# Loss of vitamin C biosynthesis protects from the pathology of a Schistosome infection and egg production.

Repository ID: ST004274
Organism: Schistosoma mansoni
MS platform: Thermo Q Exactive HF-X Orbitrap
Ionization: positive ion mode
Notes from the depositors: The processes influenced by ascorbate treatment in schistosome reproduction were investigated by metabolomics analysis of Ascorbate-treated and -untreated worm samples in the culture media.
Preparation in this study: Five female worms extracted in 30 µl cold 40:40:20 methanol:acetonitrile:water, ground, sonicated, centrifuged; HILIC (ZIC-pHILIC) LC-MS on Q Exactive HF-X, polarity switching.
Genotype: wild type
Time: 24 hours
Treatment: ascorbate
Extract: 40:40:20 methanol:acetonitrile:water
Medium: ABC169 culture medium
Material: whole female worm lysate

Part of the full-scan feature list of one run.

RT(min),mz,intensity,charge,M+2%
11.09,298.186,2.1e5,-,-
11.09,111.074,1.7e5,-,-
11.09,779.697,1.2e5,-,-
11.09,465.144,6.1e4,-,-
11.10,172.152,1.0e5,-,-
11.10,172.115,8.9e4,-,-
11.10,160.901,8.3e4,-,-
11.10,818.844,7.9e4,-,-
11.10,698.252,6.3e4,-,-
11.10,203.060,6.0e4,-,-
11.10,213.094,5.0e4,-,-
11.12,127.039,1.7e5,-,-
11.12,225.015,1.3e5,-,-
11.12,923.280,1.0e5,-,-
11.12,133.126,5.3e4,-,-
11.14,746.096,2.0e5,1,-
11.14,714.805,1.9e5,-,-
11.14,820.855,1.6e5,-,-
11.14,109.028,1.3e5,-,-
11.14,857.365,8.0e4,-,-
11.14,272.017,8.0e4,-,-
11.14,202.180,6.8e4,-,-
11.14,198.123,6.0e4,-,-
11.16,116.068,9.1e4,-,-
11.18,714.555,1.6e5,-,-
11.18,156.113,1.0e5,-,-
11.18,156.073,9.6e4,-,-
11.18,923.528,9.2e4,-,-
11.18,406.144,8.6e4,-,-
11.18,257.149,7.9e4,-,-
11.18,120.102,7.3e4,-,-
11.18,82.052,5.8e4,-,-
11.18,109.101,5.7e4,-,-
11.18,159.076,4.3e4,-,-
11.20,341.002,4.2e5,-,-
11.20,362.984,2.2e5,-,-
11.20,207.005,6.9e4,-,-
11.20,87.044,5.3e4,-,-
11.20,716.723,5.2e4,-,-
11.20,354.284,5.1e4,-,-
11.20,211.107,5.0e4,-,-
11.20,448.116,3.8e4,-,-
11.22,779.519,1.2e5,-,-
11.22,406.947,9.3e4,-,-
11.22,167.081,5.7e4,-,-
11.22,403.179,5.6e4,-,-
11.22,716.638,5.1e4,-,-
11.22,293.097,4.6e4,-,-
11.24,212.089,1.0e5,-,-
11.24,857.566,9.9e4,-,-
11.24,145.133,9.0e4,-,-
11.24,378.958,8.0e4,-,-
11.24,426.965,7.7e4,-,-
11.24,139.050,7.0e4,-,-
11.24,87.092,7.0e4,-,-
11.24,116.048,5.6e4,-,-
11.26,400.939,2.3e5,-,-
11.26,460.948,9.1e4,-,-
11.28,322.992,1.0e6,1,-
11.28,384.966,3.6e5,-,-
11.28,422.921,1.2e5,-,-
11.28,857.467,9.4e4,-,-
11.28,482.930,8.0e4,-,-
11.28,923.587,7.2e4,-,-
11.28,145.097,7.0e4,-,-
11.28,714.565,5.6e4,-,-
11.28,222.054,4.9e4,-,-
11.28,72.044,4.9e4,-,-
11.30,714.639,1.4e5,-,-
11.30,128.082,7.7e4,-,-
11.30,87.055,6.9e4,-,-
11.30,466.957,6.4e4,-,-
11.32,714.722,1.7e5,-,-
11.32,251.166,1.4e5,-,-
11.32,779.333,7.4e4,-,-
11.34,369.248,1.0e5,-,-
11.34,123.030,4.4e4,-,-
11.35,93.045,1.2e5,-,-
11.35,185.128,6.6e4,-,-
11.37,330.072,6.3e4,-,-
11.39,382.043,6.7e4,-,-
11.39,984.755,5.3e4,-,-
11.41,189.134,2.6e5,-,-
11.41,212.099,1.8e5,-,-
11.41,156.081,9.4e4,-,-
11.41,378.113,5.8e4,-,-
11.41,121.064,5.8e4,-,-
11.41,364.098,5.4e4,-,-
11.43,487.212,1.8e6,1,3
11.43,779.425,1.8e5,-,-
11.43,212.101,1.3e5,-,-
11.43,779.881,9.3e4,-,-
11.43,166.051,8.4e4,-,-
11.43,137.065,7.7e4,-,-
11.43,143.039,7.0e4,-,-
11.45,509.194,2.2e5,-,-
11.45,109.101,6.9e4,-,-
11.47,161.128,1.3e5,-,-
11.47,117.102,8.1e4,-,-
11.47,353.002,7.9e4,-,-
